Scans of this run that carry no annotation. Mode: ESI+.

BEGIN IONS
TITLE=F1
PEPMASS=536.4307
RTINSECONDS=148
42.9825 3
73.0480 6
86.0987 6
104.1107 9
136.0620 3
147.0692 23
149.0460 6
181.0353 3
184.0734 9
207.0296 3
221.0941 18
223.0711 6
240.1116 3
265.0229 3
281.0679 63
282.0583 3
297.0901 3
299.0700 6
326.9810 9
334.2740 3
341.0296 13
355.0822 3
359.0391 3
387.0299 3
394.9525 3
415.0515 23
416.0542 3
416.2376 3
417.1815 3
417.4026 3
449.2797 3
482.1631 3
503.1300 13
504.1203 3
508.4018 23
536.4319 100
END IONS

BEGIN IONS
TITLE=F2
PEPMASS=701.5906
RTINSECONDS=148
184.0772 100
536.4385 5
683.5919 3
701.5812 18
END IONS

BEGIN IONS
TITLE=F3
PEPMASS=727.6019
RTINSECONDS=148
86.1013 5
95.9474 5
125.0016 5
184.0791 91
267.7111 5
315.0563 5
365.1497 5
415.3350 5
440.4230 5
456.3283 10
486.8776 4
542.1662 4
544.5413 10
553.0022 4
558.2495 4
562.0713 4
563.1947 4
565.6019 4
566.2706 4
566.5917 4
568.1483 4
568.8989 4
575.6901 4
576.2095 4
631.9655 5
633.7084 5
642.4449 5
665.9705 5
667.4982 5
668.5189 31
683.5479 5
701.5961 26
709.6522 5
710.9744 5
725.3422 5
727.5960 100
END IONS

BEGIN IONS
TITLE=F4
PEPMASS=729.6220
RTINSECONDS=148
41.9239 4
60.9046 4
62.9238 4
136.0636 8
184.0791 100
198.0162 4
427.4543 4
433.8354 4
443.1080 4
456.3463 8
513.0738 3
513.9846 3
514.1567 3
518.7045 3
523.7805 3
524.7780 3
525.5381 3
530.3754 3
533.4675 3
542.3266 3
544.1118 3
544.5183 3
546.4483 4
546.9379 3
548.2994 3
549.2839 3
563.6851 3
566.3241 3
566.5348 3
660.9569 4
668.4536 8
670.4935 12
709.0421 4
727.3724 4
727.6226 21
729.6255 25
END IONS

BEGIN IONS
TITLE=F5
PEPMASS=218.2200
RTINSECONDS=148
44.0523 2
57.0712 4
73.0408 2
74.0266 2
118.0691 9
130.0739 4
136.0686 2
145.0803 100
146.0621 11
147.0591 18
156.0723 2
156.1830 4
157.0782 6
176.0759 2
END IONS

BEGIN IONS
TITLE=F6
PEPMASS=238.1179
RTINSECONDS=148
59.0512 4
77.0360 2
87.0455 2
93.0716 6
101.0619 2
103.0595 9
107.0479 2
108.0492 2
118.0737 2
120.0842 100
125.0818 2
126.0787 4
126.8848 2
136.0670 6
145.0820 9
147.0659 2
157.0853 2
179.1287 2
192.0754 2
197.1768 2
197.9748 4
224.9876 2
END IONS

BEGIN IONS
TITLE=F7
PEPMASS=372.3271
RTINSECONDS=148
57.0362 3
60.0838 6
85.0302 100
102.0646 3
120.0811 5
123.1217 3
130.0610 3
136.0654 5
144.1052 3
211.2122 5
229.2254 3
269.2726 3
313.2531 9
END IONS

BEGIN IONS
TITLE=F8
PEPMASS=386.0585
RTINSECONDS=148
60.0816 5
85.0289 63
95.0849 2
136.0654 100
144.1035 2
225.2301 2
243.2360 2
313.2431 2
327.2660 4
372.3229 6
END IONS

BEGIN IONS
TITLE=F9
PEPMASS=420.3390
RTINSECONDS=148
42.9899 20
44.0505 40
48.0337 17
51.0494 17
51.9095 17
57.0744 20
58.9422 17
71.0879 40
85.0302 40
86.0988 20
95.0644 20
110.0730 60
125.0048 20
128.9319 20
136.0670 100
138.0248 20
145.0854 20
149.0289 40
156.0829 60
157.0096 20
176.0853 20
184.0869 40
205.1011 40
252.1158 20
269.2034 20
314.0196 17
314.7896 17
315.6754 17
317.1178 20
317.8315 17
319.0026 20
327.0855 20
327.2761 20
332.1297 20
386.3366 60
392.2455 20
END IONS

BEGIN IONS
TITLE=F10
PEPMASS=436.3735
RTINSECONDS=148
60.0827 6
71.0760 1
85.1015 1
86.0988 19
98.9831 1
104.1108 1
125.0032 17
127.0130 1
136.0654 1
166.0701 1
184.0811 15
186.0887 1
252.8952 1
272.1699 1
272.6988 1
275.1760 1
277.3344 1
278.0416 1
281.2778 1
283.8813 1
284.7059 1
301.1104 1
306.9301 1
307.1000 1
308.8782 1
309.8250 1
310.8499 1
312.0156 1
313.2928 1
313.7955 1
315.8078 1
354.1853 1
372.2172 1
400.1002 1
428.5216 1
436.3685 100
END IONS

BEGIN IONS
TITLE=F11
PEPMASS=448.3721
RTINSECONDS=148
60.0816 15
71.0855 3
83.0923 3
85.0302 6
85.9189 3
86.0988 15
95.0918 3
104.1093 3
110.8500 3
113.0596 6
125.0032 15
135.1195 3
136.0654 6
144.1035 3
149.0324 3
158.1563 3
180.9220 3
184.0754 24
242.9643 3
248.0266 3
319.2914 3
320.7470 3
320.8628 3
321.8403 3
322.0521 3
325.7499 3
328.9308 3
331.0165 3
345.0984 3
345.6886 3
397.8152 3
424.8493 3
425.0232 3
431.2811 3
436.3685 62
448.3660 100
END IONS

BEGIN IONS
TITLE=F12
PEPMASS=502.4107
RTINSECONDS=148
40.0046 2
60.0838 7
67.0575 2
79.0572 2
81.0730 5
85.0302 9
91.0570 2
93.0716 2
95.0904 5
102.0703 2
107.0857 5
109.1050 2
119.0914 2
121.1013 5
122.0760 9
123.0827 5
133.1014 5
135.1227 2
135.8802 2
136.0637 5
144.1086 2
147.1204 5
163.1563 5
175.1522 2
177.8857 2
183.1043 2
203.1535 2
203.9575 2
313.2904 9
331.0702 2
360.3961 2
381.2734 5
386.0190 2
387.2791 2
448.3631 12
502.4056 100
END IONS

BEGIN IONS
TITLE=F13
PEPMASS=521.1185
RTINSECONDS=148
136.0670 100
502.4119 4
END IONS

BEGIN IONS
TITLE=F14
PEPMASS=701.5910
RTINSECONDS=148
136.0670 6
184.0811 100
683.5778 3
701.5929 27
END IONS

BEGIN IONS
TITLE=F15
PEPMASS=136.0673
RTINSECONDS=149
65.0167 3
67.0311 6
92.0279 20
94.0435 9
109.0551 4
119.0393 100
136.0670 40
END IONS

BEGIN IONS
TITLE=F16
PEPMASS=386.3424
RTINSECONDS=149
65.0156 3
67.0311 5
85.0302 5
92.0265 20
94.0422 9
109.0536 4
119.0377 100
136.0670 38
END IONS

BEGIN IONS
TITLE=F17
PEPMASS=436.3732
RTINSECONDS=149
57.0649 1
60.0805 6
69.0621 1
71.0760 1
76.9497 1
85.0263 1
86.0988 16
87.1032 1
88.0989 1
98.9957 1
125.0032 24
126.0045 1
127.0162 1
136.0637 1
166.0701 2
167.9863 1
184.0792 21
185.0855 1
186.0906 1
230.0518 1
268.9867 1
269.7317 1
271.7736 1
275.9646 1
280.0747 1
284.9265 1
301.1372 1
309.0092 1
324.3918 1
327.2660 1
351.1845 1
386.3532 2
393.2287 1
394.0903 1
428.1260 1
436.3685 100
END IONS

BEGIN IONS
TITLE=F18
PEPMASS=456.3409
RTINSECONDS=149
60.0827 7
71.0737 7
85.0315 14
86.1027 11
125.0079 4
136.0670 4
137.0639 4
146.9892 4
184.0850 11
184.9517 4
259.7146 4
277.2688 4
280.7289 4
291.7634 4
292.0852 4
294.2967 3
323.1173 3
324.0248 3
324.2678 3
324.7209 3
326.2473 3
330.6740 3
336.1295 3
337.0422 3
337.6978 3
343.7108 3
344.2869 3
371.0766 4
396.0121 4
397.2660 100
404.0171 4
426.7982 4
434.4536 4
436.3714 92
436.7444 4
449.0627 4
END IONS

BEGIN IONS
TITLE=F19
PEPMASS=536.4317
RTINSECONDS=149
60.0816 4
73.0480 4
86.1027 4
104.1122 8
125.0048 4
136.0654 8
147.0727 16
148.0680 8
149.0461 4
166.0683 4
181.0316 4
184.0754 8
207.0318 4
221.0963 16
223.0671 8
240.0988 4
281.0658 100
282.0444 4
297.1048 8
299.0702 12
326.9864 12
341.0298 27
344.6677 3
344.9548 3
345.2654 3
397.2688 12
402.6539 3
405.4760 3
408.3961 3
412.8329 3
414.0932 3
415.0604 38
417.1962 3
429.1007 4
456.3437 8
503.1335 23
END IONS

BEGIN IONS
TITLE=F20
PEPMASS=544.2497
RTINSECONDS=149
45.0344 15
103.8901 15
122.0682 15
123.9417 15
136.0621 100
143.9012 15
158.0467 15
173.9991 15
254.0632 15
281.0705 15
311.8443 15
317.1479 15
327.0931 15
341.0428 15
344.9991 15
345.8271 13
346.2533 13
357.3344 13
362.9886 13
366.3433 13
369.3298 13
370.0026 13
373.0826 13
374.7893 13
390.8606 13
392.8581 13
393.1311 13
393.9871 13
396.9551 13
401.1466 15
409.1917 30
415.0747 15
459.3448 30
485.2389 15
503.1272 15
536.4389 76
END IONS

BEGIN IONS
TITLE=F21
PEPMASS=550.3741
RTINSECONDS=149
62.0894 6
76.0474 6
136.0735 6
171.0677 13
184.0773 100
195.0100 6
221.0942 6
338.1422 6
345.1897 6
345.9500 6
346.1643 6
348.1859 6
349.4300 6
363.0824 6
390.7495 6
391.1608 6
393.2593 6
395.2769 6
396.7815 6
398.7351 6
402.1436 6
402.8429 6
404.2855 6
405.7647 6
406.9830 6
409.3055 6
410.7141 6
411.0502 6
435.3181 6
445.6948 6
465.3219 6
479.8734 6
480.3322 6
493.1683 6
532.5594 6
540.5840 6
END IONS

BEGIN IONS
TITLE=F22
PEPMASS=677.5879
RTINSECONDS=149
86.1014 2
125.0079 2
184.0792 100
467.3827 2
END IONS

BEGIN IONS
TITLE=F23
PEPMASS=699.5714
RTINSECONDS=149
86.0975 5
128.8921 5
184.0773 96
272.7638 5
281.0563 5
315.9951 5
436.3626 5
467.3371 5
515.2156 4
516.4860 5
517.3295 4
520.1815 4
521.5029 4
522.0134 4
523.4753 4
523.7712 4
524.3471 4
529.3535 4
530.3823 4
536.3803 4
536.7319 4
538.2307 4
538.9449 4
539.2092 4
540.9958 4
541.7871 4
550.4014 4
551.1039 4
552.3253 4
585.3578 5
595.1125 5
638.4833 5
640.4912 34
677.5870 26
681.4299 5
699.5693 100
END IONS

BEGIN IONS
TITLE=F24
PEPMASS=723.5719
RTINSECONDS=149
86.1001 4
184.0792 4
185.0816 4
211.8602 4
285.3560 4
286.0686 4
308.7152 4
322.3649 4
417.2249 4
447.6848 4
453.1101 4
455.0627 4
456.8872 4
516.4700 4
517.6172 3
520.4797 3
522.1932 3
524.3600 3
527.3991 4
535.8987 4
540.5121 7
542.0815 4
554.0309 4
555.8550 4
577.3238 4
579.2468 4
590.0766 4
632.6762 4
635.3408 4
640.4877 7
664.4776 33
679.7104 4
699.4244 4
699.5470 15
702.8218 4
723.5725 100
END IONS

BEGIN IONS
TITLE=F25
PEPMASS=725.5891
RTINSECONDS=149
86.1014 4
143.1469 1
159.1990 1
161.8145 1
177.1199 1
184.0831 2
187.1042 1
215.2385 1
233.9433 1
235.8798 1
265.9367 1
275.1014 1
281.9453 2
328.7575 1
339.0913 1
349.1070 1
372.0843 1
425.7536 1
488.0850 1
488.7372 1
495.2335 1
502.5032 2
503.0326 1
509.2327 1
516.7607 1
523.0574 1
525.0521 1
526.3055 1
540.5121 2
541.5156 1
542.5168 8
664.4957 4
666.5188 33
704.9285 2
723.5763 9
725.5888 100
END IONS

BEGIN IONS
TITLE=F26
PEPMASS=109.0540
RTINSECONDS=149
42.9282 86
45.9748 86
53.0139 86
55.0385 100
56.9938 86
64.9510 86
65.9596 86
67.0299 86
67.9686 86
69.0376 86
70.9671 100
72.0008 86
76.9571 86
81.0490 100
82.0414 100
82.9899 86
85.0004 86
87.8854 86
90.0794 86
90.8734 86
91.0852 86
93.0039 86
94.0626 100
97.1115 86
98.0680 86
102.0192 86
104.9240 86
107.0639 86
END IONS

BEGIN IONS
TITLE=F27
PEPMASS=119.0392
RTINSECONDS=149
40.0197 21
41.0379 10
42.0351 10
43.0313 5
44.0188 4
45.9272 4
47.9938 4
50.9651 4
53.0119 5
54.0018 10
54.9416 4
56.0587 5
57.9398 4
59.0491 15
60.0446 10
65.0145 100
66.0189 5
67.0299 26
69.8962 4
72.9976 4
74.8767 4
77.0163 10
78.0136 5
78.8749 4
79.0635 4
81.0527 4
81.9383 4
88.0159 5
90.0687 4
91.0611 4
92.0265 46
97.0298 4
98.9300 4
99.8913 4
99.9980 4
119.0378 43
END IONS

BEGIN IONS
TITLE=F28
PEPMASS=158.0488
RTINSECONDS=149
41.0379 4
43.0553 4
46.0291 2
53.0416 2
54.0339 2
54.9853 6
56.9651 2
57.0755 4
70.0596 2
71.9543 6
72.0879 2
74.0387 2
75.0556 2
75.9323 2
77.0422 8
81.0527 2
83.0603 2
91.9767 2
98.9776 8
102.0504 2
103.0581 14
110.0760 2
113.0343 2
114.9202 2
115.0589 6
117.0680 2
119.0424 4
128.0494 4
130.0691 100
131.0728 2
143.0763 4
END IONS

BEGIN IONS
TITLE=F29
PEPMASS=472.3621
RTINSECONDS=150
81.0743 23
85.0302 100
93.0730 34
109.1050 23
117.0756 11
119.0899 11
121.1059 34
129.0709 11
130.0723 11
131.0824 11
133.1014 11
135.1097 11
136.0687 72
137.0475 11
143.0847 11
144.1104 23
152.0881 11
154.0668 11
157.0536 23
163.1527 11
182.0827 23
185.1391 11
187.9492 11
243.9446 11
258.0730 11
266.7832 11
271.9637 11
307.1075 11
307.2503 11
325.7931 11
339.7905 11
343.1640 11
348.7054 23
354.7332 11
413.2929 34
419.3462 23
END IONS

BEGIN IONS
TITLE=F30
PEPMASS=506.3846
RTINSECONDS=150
60.0827 6
86.0975 6
104.1079 15
122.0745 2
124.1265 2
125.0017 2
130.1637 2
136.0670 6
150.8100 2
155.1975 2
155.9987 2
181.0336 6
182.0618 2
182.9085 2
184.0698 4
193.9224 2
195.0120 2
197.1354 2
204.7874 2
221.1319 2
223.0609 2
240.1163 8
242.0365 2
259.0673 2
261.0368 2
264.2276 2
282.0516 2
290.7107 2
293.1792 2
302.0916 2
312.2838 4
373.8622 2
376.0392 2
421.2305 4
472.3666 4
506.3795 100
END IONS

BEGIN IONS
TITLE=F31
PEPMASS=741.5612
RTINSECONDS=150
55.9083 18
117.0482 18
118.0401 18
118.9841 18
134.9905 18
142.8848 18
155.9548 18
184.0774 53
194.9885 18
199.8360 18
218.9284 18
221.9624 18
224.8907 18
245.2194 18
245.8756 18
254.9780 18
318.0120 18
319.9875 18
354.2383 18
362.9084 18
373.0854 18
401.7549 18
410.0508 18
411.8343 36
442.8186 36
473.9318 18
474.6664 18
484.2798 18
490.4259 18
502.9382 18
503.3102 36
506.3827 89
514.2656 18
558.4792 53
600.5419 36
682.4871 100
END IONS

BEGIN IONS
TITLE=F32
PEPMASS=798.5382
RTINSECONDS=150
89.9807 4
136.0638 100
184.0774 5
489.3807 4
663.4856 4
682.4835 4
686.9626 4
739.4915 4
741.5681 5
END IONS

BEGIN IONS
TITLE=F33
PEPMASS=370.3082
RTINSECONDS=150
60.0816 9
83.0885 17
85.0289 100
91.0115 9
97.1046 9
105.9978 9
135.0640 9
136.0670 17
137.0672 17
162.1222 9
193.8676 9
204.1383 9
226.9862 9
246.9588 7
247.2968 7
252.1203 7
257.0287 7
258.0594 7
262.2780 7
263.1960 7
264.8768 7
269.0859 7
270.9056 7
272.8312 7
273.2957 7
279.3485 7
286.1924 9
288.0546 7
289.3177 7
291.3028 7
294.2678 7
310.9145 9
311.2392 9
321.8782 9
355.9465 9
359.1220 9
END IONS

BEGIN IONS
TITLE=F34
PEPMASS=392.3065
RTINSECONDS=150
44.0495 100
81.0780 8
85.0302 8
107.0479 8
136.0687 15
137.0656 8
142.0276 8
149.0341 15
150.0275 15
162.0739 8
223.0420 8
238.8027 6
239.1677 6
241.0972 6
241.8769 6
244.8234 6
245.7456 6
246.0123 6
246.1181 6
246.2636 6
254.9444 6
255.1755 6
257.8676 6
258.2039 6
267.9137 6
271.8988 6
274.1466 6
275.8549 6
276.2169 6
276.7917 6
278.0628 6
281.7943 6
317.9920 8
346.0912 8
370.3163 8
381.9077 8
END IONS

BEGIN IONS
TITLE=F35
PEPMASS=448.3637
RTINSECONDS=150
60.0849 39
67.0541 19
69.0715 10
71.0903 10
79.0547 10
81.0730 29
83.0962 10
85.0328 100
86.0988 29
91.0571 19
93.0730 39
95.0891 39
97.1059 19
107.0872 19
109.0992 10
119.0930 10
121.1075 10
123.1170 10
125.0048 39
131.0905 19
133.1047 39
135.1261 19
136.0703 19
137.1429 10
144.1104 10
147.1222 19
149.0221 10
151.8456 10
157.0554 19
167.0296 10
175.1560 10
177.1686 29
184.0831 29
185.1410 10
203.1876 10
389.2870 19
END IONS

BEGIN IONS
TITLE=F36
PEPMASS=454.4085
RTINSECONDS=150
43.0166 4
60.0849 8
81.0743 4
85.0276 100
86.0962 8
89.0672 4
95.0891 4
97.0935 4
115.0800 4
123.1248 4
128.1178 4
136.0687 8
137.0590 4
144.1070 4
146.9893 4
157.0554 4
170.9997 8
184.0888 4
196.7823 4
210.1740 4
229.7961 4
240.9881 4
241.1496 4
269.1827 8
275.2694 4
283.2045 4
293.2971 4
293.9401 4
297.2115 4
311.2292 8
313.2482 4
322.2565 4
323.2538 4
395.3385 12
436.3452 20
448.3662 38
END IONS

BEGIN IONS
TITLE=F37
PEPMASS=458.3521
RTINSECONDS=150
67.0564 6
85.0251 12
86.0988 19
102.0646 6
119.1620 6
125.0064 6
127.1129 6
136.0654 31
146.9807 6
150.0636 6
184.0812 6
253.2843 6
255.1396 6
285.2943 6
287.0322 12
293.1647 6
294.8853 5
295.0519 5
295.9046 5
296.0956 6
301.0324 6
340.0781 5
344.2661 5
345.6861 5
348.3486 5
355.1621 6
373.1723 6
395.3273 6
398.2555 6
399.2743 100
402.7132 6
435.1570 6
436.3657 12
454.2267 6
454.4005 66
458.3575 66
END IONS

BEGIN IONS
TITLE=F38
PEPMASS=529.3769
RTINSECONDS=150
81.0477 3
122.0760 100
136.0654 3
399.2827 10
408.3082 10
458.3665 3
470.2980 3
END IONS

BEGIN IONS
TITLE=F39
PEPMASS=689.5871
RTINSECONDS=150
89.0553 6
122.0760 11
136.0670 11
136.1785 6
184.0793 100
185.0855 6
209.8461 6
239.2720 6
260.2903 6
318.2075 6
321.7748 11
368.7845 6
404.3733 6
408.2997 11
427.8238 6
472.8616 5
474.8440 5
478.0373 5
478.4984 5
479.7842 5
480.2338 5
480.3416 5
481.5621 5
483.1115 5
483.6739 5
485.3102 5
529.3699 6
533.3318 6
548.4910 11
558.4128 6
561.1660 6
567.9781 6
615.7318 6
662.3386 6
671.6010 11
689.5952 23
END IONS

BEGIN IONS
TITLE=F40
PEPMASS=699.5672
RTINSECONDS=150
70.0925 6
86.0936 6
104.1079 6
114.9971 6
144.8485 6
184.0774 73
242.8527 6
296.1295 6
325.1567 6
369.1436 6
378.8242 6
401.9127 6
404.9274 6
445.2648 6
459.3480 6
488.9052 6
489.4429 5
489.7445 5
493.2809 5
503.9568 6
505.1911 6
513.4055 6
516.4989 6
531.2275 6
631.1044 6
640.5057 41
641.0677 6
646.7130 6
648.7696 6
652.9789 6
665.6122 6
684.3719 6
689.5730 6
691.9369 6
697.3484 6
699.5732 100
END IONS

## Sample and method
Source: Homo sapiens
Instrument: ABI Sciex 6600 TripleTOF
Sample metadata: material: breast cancer cells; strain: MCF-7; genotype: YEATS5 knockdown; sample source: MCF-7 cell; chromatography: Reversed phase; ACQUITY UPLC BEH Amide (100 x 2.1mm,1.7um)
Dataset: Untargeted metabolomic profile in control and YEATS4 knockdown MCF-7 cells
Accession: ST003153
